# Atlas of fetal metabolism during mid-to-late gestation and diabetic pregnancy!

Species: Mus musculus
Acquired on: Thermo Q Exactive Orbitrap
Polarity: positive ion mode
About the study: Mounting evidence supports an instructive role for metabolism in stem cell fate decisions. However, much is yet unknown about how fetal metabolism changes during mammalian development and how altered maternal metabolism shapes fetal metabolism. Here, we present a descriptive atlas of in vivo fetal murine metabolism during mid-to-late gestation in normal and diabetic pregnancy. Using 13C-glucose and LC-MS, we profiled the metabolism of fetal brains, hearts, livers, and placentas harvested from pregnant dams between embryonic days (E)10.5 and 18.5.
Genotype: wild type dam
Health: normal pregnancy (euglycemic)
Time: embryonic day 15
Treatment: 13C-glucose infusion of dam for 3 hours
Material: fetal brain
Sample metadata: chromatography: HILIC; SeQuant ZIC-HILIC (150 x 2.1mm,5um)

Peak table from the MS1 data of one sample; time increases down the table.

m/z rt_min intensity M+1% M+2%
212.135 0.41 1.4e4 - -
472.206 0.41 6.6e3 - -
232.190 0.58 5.4e3 - -
174.148 0.63 4.6e3 - -
212.175 0.69 2.5e4 - -
186.943 0.69 6.6e3 - -
410.181 0.69 5.1e3 - -
211.066 0.69 5.0e3 - -
210.185 0.69 4.4e3 - -
212.090 0.75 1.2e5 - -
199.096 0.75 5.5e3 - -
213.131 0.75 4.7e3 - -
171.172 0.80 5.3e3 - -
148.034 0.80 5.2e3 - -
234.115 0.86 6.2e3 - -
135.080 0.86 6.1e3 - -
257.098 0.86 5.0e3 - -
406.201 0.86 4.2e3 - -
89.071 0.91 4.7e3 - -
196.117 0.91 4.7e3 - -
170.081 0.91 4.3e3 - -
331.172 0.97 7.9e3 - -
315.148 0.97 5.9e3 - -
214.983 0.97 4.9e3 - -
144.982 1.03 1.3e5 - -
146.980 1.03 5.4e4 - -
212.135 1.03 1.6e4 - -
104.099 1.03 5.7e3 - -
251.126 1.03 5.5e3 - -
199.132 1.03 4.4e3 - -
212.111 1.08 1.2e4 - -
115.075 1.08 6.2e3 - -
212.342 1.08 5.6e3 - -
258.205 1.08 4.9e3 - -
212.130 1.14 5.6e4 - -
382.199 1.31 8.7e4 - -
89.953 1.46 1.6e5 - -
526.429 1.51 1.8e5 - -
308.294 1.56 2.2e5 - -
128.107 1.56 2.1e5 - -
153.090 1.56 2.0e5 - -
304.247 1.56 2.0e5 - -
256.849 1.56 2.0e5 - -
149.132 1.56 1.8e5 - -
84.061 1.56 1.3e5 - -
568.580 1.61 2.0e5 - -
70.820 1.61 2.0e5 - -
676.489 1.61 1.8e5 - -
118.065 1.61 1.5e5 - -
210.184 1.66 2.1e5 - -
308.221 1.66 2.0e5 - -
149.023 1.66 2.0e5 - -
97.100 1.66 2.0e5 - -
790.617 1.66 1.9e5 - -
403.173 1.66 1.7e5 - -
81.069 1.66 1.1e5 - -
261.220 1.70 2.0e5 - -
207.158 1.70 2.0e5 - -
256.219 1.70 1.7e5 - -
398.325 1.75 2.0e5 - -
330.262 1.75 2.0e5 - -
70.065 1.75 1.9e5 - -
668.462 1.75 1.8e5 - -
210.148 1.80 2.1e5 - -
266.205 1.80 2.1e5 - -
180.101 1.80 9.7e4 - -
272.257 1.85 2.1e5 - -
258.270 1.85 1.3e5 - -
72.044 1.90 2.0e5 - -
215.175 1.95 2.2e5 - -
221.169 1.95 1.8e5 - -
228.159 1.95 1.6e5 - -
186.112 1.95 1.5e5 - -
125.096 1.95 1.5e5 - -
176.127 1.95 1.3e5 - -
290.195 1.95 1.1e5 - -
192.196 2.00 1.9e5 - -
216.159 2.00 1.8e5 - -
218.138 2.00 1.6e5 - -
139.111 2.00 1.6e5 - -
171.101 2.00 1.4e5 - -
172.096 2.00 1.2e5 - -
217.154 2.00 1.1e5 - -
121.101 2.00 9.2e4 - -
260.185 2.05 2.1e5 - -
305.263 2.05 1.5e5 - -
383.325 2.05 1.3e5 - -
282.235 2.05 1.2e5 - -
726.502 2.05 8.7e4 - -
452.382 2.05 7.1e4 - -
585.530 2.05 6.2e4 - -
172.115 2.10 2.0e5 - -
251.102 2.10 6.9e4 - -
151.096 2.15 1.5e5 - -
146.117 2.15 1.5e5 - -
194.117 2.15 1.3e5 - -
130.086 2.15 1.2e5 - -
125.071 2.15 1.1e5 - -
137.080 2.15 9.8e4 - -
192.089 2.15 9.1e4 - -
304.210 2.15 8.5e4 - -
112.087 2.15 7.5e4 - -
224.200 2.15 6.5e4 - -
391.282 2.15 4.7e4 - -
90.091 2.15 4.5e4 - -
340.294 2.15 4.2e4 - -
192.185 2.21 1.5e5 - -
100.076 2.21 1.1e5 - -
168.122 2.21 1.1e5 - -
171.120 2.21 5.6e4 - -
280.229 2.21 4.7e4 - -
208.154 2.26 2.2e5 - -
173.128 2.26 7.5e4 - -
212.105 2.26 6.7e4 - -
314.323 2.26 6.2e4 - -
144.101 2.26 5.0e4 - -
518.320 2.26 3.0e4 - -
144.065 2.31 1.8e5 - -
509.182 2.31 9.0e4 - -
282.146 2.31 8.6e4 - -
134.081 2.31 4.1e4 - -
282.155 2.36 2.1e5 - -
234.133 2.36 1.7e5 - -
136.061 2.36 1.1e5 - -
86.060 2.36 1.1e5 - -
579.366 2.36 1.0e5 - -
212.062 2.36 6.8e4 - -
218.174 2.36 3.5e4 - -
169.096 2.36 2.9e4 - -
205.126 2.42 4.1e4 - -
247.172 2.42 3.0e4 - -
146.072 2.42 2.5e4 - -
176.037 2.47 6.7e4 - -
161.091 2.47 4.6e4 - -
223.117 2.47 3.4e4 - -
102.091 2.47 3.3e4 - -
187.096 2.47 2.4e4 - -
233.149 2.47 2.4e4 - -
282.221 2.52 1.2e5 - -
404.325 2.52 9.4e4 - -
212.128 2.52 8.8e4 - -
123.070 2.52 8.0e4 - -
150.058 2.52 7.3e4 - -
102.055 2.52 6.4e4 - -
174.021 2.52 5.3e4 - -
243.097 2.52 4.9e4 - -
123.060 2.52 4.5e4 - -
123.019 2.52 4.1e4 - -
476.165 2.52 3.7e4 - -
171.137 2.52 3.3e4 - -
143.081 2.52 3.0e4 - -
136.039 2.52 2.7e4 - -
214.252 2.52 2.6e4 - -
180.101 2.52 2.1e4 - -
189.148 2.52 2.0e4 - -
199.107 2.52 1.8e4 - -
160.096 2.58 1.5e5 - -
146.980 2.58 1.4e5 - -
154.049 2.58 8.3e4 - -
142.086 2.58 5.2e4 - -
127.050 2.58 4.9e4 - -
124.052 2.58 3.9e4 - -
429.312 2.58 3.6e4 - -
155.081 2.63 4.0e4 - -
153.086 2.63 1.8e4 - -
154.990 2.68 1.1e5 - -
164.066 2.68 5.2e4 - -
434.334 2.68 2.6e4 - -
173.080 2.68 2.5e4 - -
107.070 2.68 1.7e4 - -
246.169 2.73 2.1e5 - -
271.073 2.73 1.0e5 - -
147.076 2.73 5.0e4 - -
170.092 2.73 3.7e4 - -
256.058 2.73 3.2e4 - -
175.047 2.73 2.4e4 - -
212.136 2.73 2.3e4 - -
235.079 2.79 8.4e4 - -
188.091 2.84 3.2e4 - -
128.953 2.84 2.5e4 - -
216.066 2.84 2.3e4 - -
251.053 2.84 1.9e4 - -
204.032 2.84 1.9e4 - -
209.068 2.89 4.5e4 - -
219.133 2.89 4.2e4 - -
304.299 2.89 3.5e4 - -
170.081 2.89 2.9e4 - -
146.165 2.89 2.4e4 - -
260.159 2.89 2.3e4 - -
115.050 2.89 2.1e4 - -
164.037 2.95 7.3e4 - -
189.123 2.95 5.2e4 - -
150.054 2.95 4.7e4 - -
254.101 2.95 3.6e4 - -
241.104 2.95 2.8e4 - -
750.537 2.95 1.7e4 - -
266.138 2.95 1.6e4 - -
286.102 3.00 1.3e5 - -
377.144 3.00 3.4e4 - -
227.211 3.00 1.5e4 - -
225.122 3.00 1.4e4 - -
212.130 3.05 8.8e4 - -
169.060 3.05 6.0e4 - -
309.325 3.05 4.6e4 - -
148.133 3.05 3.9e4 - -
168.101 3.05 3.0e4 - -
305.084 3.05 2.5e4 - -
279.133 3.05 2.0e4 - -
766.533 3.05 1.7e4 - -
118.122 3.05 1.6e4 - -
159.076 3.05 1.3e4 - -
226.081 3.05 1.3e4 - -
312.129 3.10 1.3e5 14 -
206.080 3.10 8.8e4 - -
240.101 3.10 8.3e4 - -
220.204 3.10 7.7e4 - -
206.047 3.10 6.9e4 - -
217.118 3.10 6.8e4 - -
282.151 3.10 5.2e4 - -
165.086 3.10 4.4e4 - -
212.011 3.10 4.0e4 - -
154.060 3.10 3.8e4 - -
212.080 3.10 3.6e4 - -
236.167 3.10 3.5e4 - -
224.091 3.10 3.2e4 - -
462.149 3.10 3.1e4 - -
223.107 3.10 2.2e4 - -
246.152 3.10 2.1e4 - -
164.091 3.10 2.0e4 - -
229.081 3.10 2.0e4 - -
434.037 3.10 1.7e4 - -
225.089 3.10 1.6e4 - -
113.071 3.10 1.6e4 - -
180.087 3.10 1.6e4 - -
316.149 3.10 1.6e4 - -
257.168 3.10 1.4e4 - -
283.102 3.16 2.2e5 12 -
220.082 3.16 1.8e5 10 -
151.061 3.16 1.5e5 - -
276.179 3.16 1.3e5 - -
220.029 3.16 7.7e4 - -
220.103 3.16 7.2e4 - -
220.149 3.16 6.3e4 - -
178.053 3.16 5.8e4 - -
220.135 3.16 3.6e4 - -
217.081 3.16 2.4e4 - -
217.179 3.16 2.4e4 - -
405.198 3.16 1.7e4 - -
232.141 3.16 1.7e4 - -
262.143 3.16 1.6e4 - -
242.058 3.16 1.6e4 - -
220.078 3.21 8.3e4 - -
221.115 3.21 7.9e4 - -
98.023 3.21 3.6e4 - -
220.163 3.21 3.2e4 - -
81.045 3.21 1.8e4 - -
242.138 3.21 1.8e4 - -
311.126 3.21 1.8e4 - -
219.857 3.21 1.8e4 - -
247.117 3.21 1.5e4 - -
279.100 3.21 1.4e4 - -
324.090 3.26 7.3e4 - -
264.081 3.26 4.4e4 - -
220.074 3.26 3.8e4 - -
220.378 3.26 1.7e4 - -
99.055 3.26 1.3e4 - -
453.186 3.31 2.1e5 21 -
220.108 3.31 1.9e5 - -
220.095 3.31 6.9e4 - -
227.102 3.31 1.9e4 - -
413.335 3.31 1.7e4 - -
173.092 3.31 1.6e4 - -
172.169 3.31 1.5e4 - -
412.204 3.31 1.5e4 - -
475.168 3.31 1.4e4 - -
258.073 3.37 2.1e5 10 8
220.150 3.37 1.2e5 - -
314.145 3.37 8.7e4 - -
220.032 3.37 7.8e4 - -
220.103 3.37 7.4e4 - -
220.140 3.37 6.5e4 - -
220.092 3.37 5.3e4 - -
150.112 3.37 5.0e4 - -
113.034 3.37 4.9e4 - -
261.120 3.37 4.2e4 - -
245.117 3.37 3.0e4 - -
156.998 3.37 2.8e4 - -
74.060 3.37 2.7e4 - -
252.047 3.37 2.2e4 - -
274.164 3.37 1.9e4 - -
88.022 3.37 1.5e4 - -
184.096 3.42 1.4e5 12 -
246.113 3.42 1.2e5 - -
479.190 3.42 4.3e4 - -
281.294 3.42 3.9e4 - -
257.112 3.42 3.4e4 - -
235.117 3.42 3.1e4 - -
323.094 3.42 2.1e4 - -
480.230 3.42 2.0e4 - -
191.102 3.42 1.7e4 - -
238.179 3.42 1.5e4 - -
225.122 3.42 1.4e4 - -
231.115 3.42 1.3e4 - -
317.153 3.42 1.3e4 - -
220.106 3.47 1.7e5 - -
90.055 3.47 7.8e4 - -
313.174 3.47 6.0e4 - -
390.222 3.47 4.9e4 - -
251.077 3.47 2.4e4 - -
346.072 3.47 2.4e4 - -
427.153 3.47 1.7e4 - -
226.106 3.47 1.6e4 - -
221.058 3.47 1.5e4 - -
227.199 3.47 1.4e4 - -
182.055 3.53 6.9e4 - -
74.097 3.53 1.6e4 - -
268.097 3.53 1.5e4 - -
288.143 3.53 1.1e4 - -
139.050 3.58 5.8e4 - -
245.094 3.58 5.4e4 - -
248.169 3.58 5.1e4 - -
242.112 3.58 4.9e4 - -
220.202 3.58 4.6e4 - -
214.068 3.58 3.7e4 - -
220.160 3.58 3.3e4 - -
212.066 3.58 2.9e4 - -
169.085 3.58 2.5e4 - -
231.142 3.58 1.9e4 - -
469.194 3.58 1.7e4 - -
135.075 3.58 1.7e4 - -
114.055 3.63 2.2e5 - -
220.153 3.63 1.7e5 - -
245.148 3.63 1.6e5 - -
212.127 3.63 1.0e5 - -
171.076 3.63 9.7e4 - -
200.091 3.63 5.4e4 - -
195.096 3.63 5.0e4 - -
218.102 3.63 4.8e4 - -
342.200 3.63 4.1e4 - -
355.171 3.63 3.8e4 - -
182.047 3.63 3.7e4 - -
234.981 3.63 3.3e4 - -
136.077 3.63 2.2e4 - -
246.144 3.63 1.9e4 - -
156.065 3.63 1.9e4 - -
215.102 3.63 1.9e4 - -
177.054 3.63 1.4e4 - -
189.086 3.63 9.9e3 - -
168.032 3.68 1.9e5 - -
146.081 3.68 1.7e5 11 -
190.014 3.68 5.4e4 - -
137.058 3.68 3.8e4 - -
185.058 3.68 3.7e4 - -
212.013 3.68 3.2e4 - -
188.037 3.68 2.6e4 - -
126.066 3.68 2.4e4 - -
347.148 3.68 1.9e4 - -
477.217 3.68 1.3e4 - -
270.180 3.68 1.2e4 - -
215.138 3.74 1.2e5 - -
211.995 3.74 5.0e4 - -
258.169 3.74 4.9e4 - -
401.100 3.74 4.1e4 - -
126.022 3.74 3.5e4 - -
186.075 3.74 3.2e4 - -
365.205 3.74 2.3e4 - -
136.044 3.74 2.3e4 - -
124.039 3.74 2.2e4 - -
213.051 3.74 2.0e4 - -
252.089 3.74 2.0e4 - -
300.288 3.74 1.9e4 - -
205.118 3.74 1.9e4 - -
200.164 3.74 1.3e4 - -
333.175 3.79 9.6e4 - -
146.117 3.79 6.4e4 - -
207.123 3.79 3.7e4 - -
114.098 3.79 3.0e4 - -
302.304 3.79 2.0e4 - -
370.232 3.79 1.6e4 - -
225.134 3.79 1.5e4 - -
325.152 3.84 1.2e5 - -
220.144 3.84 5.8e4 - -
115.086 3.84 4.6e4 - -
114.070 3.84 4.5e4 - -
136.048 3.84 4.2e4 - -
114.069 3.84 3.2e4 - -
114.063 3.84 3.1e4 - -
371.165 3.84 2.4e4 - -
236.112 3.84 1.8e4 - -
113.060 3.84 1.3e4 - -
171.099 3.84 1.3e4 - -
219.141 3.90 1.9e5 - -
141.065 3.90 1.5e5 - -
115.063 3.90 7.1e4 - -
227.124 3.90 5.9e4 - -
228.268 3.90 4.8e4 - -
210.133 3.90 4.2e4 - -
166.057 3.90 4.0e4 - -
120.094 3.90 3.7e4 - -
339.139 3.90 1.8e4 - -
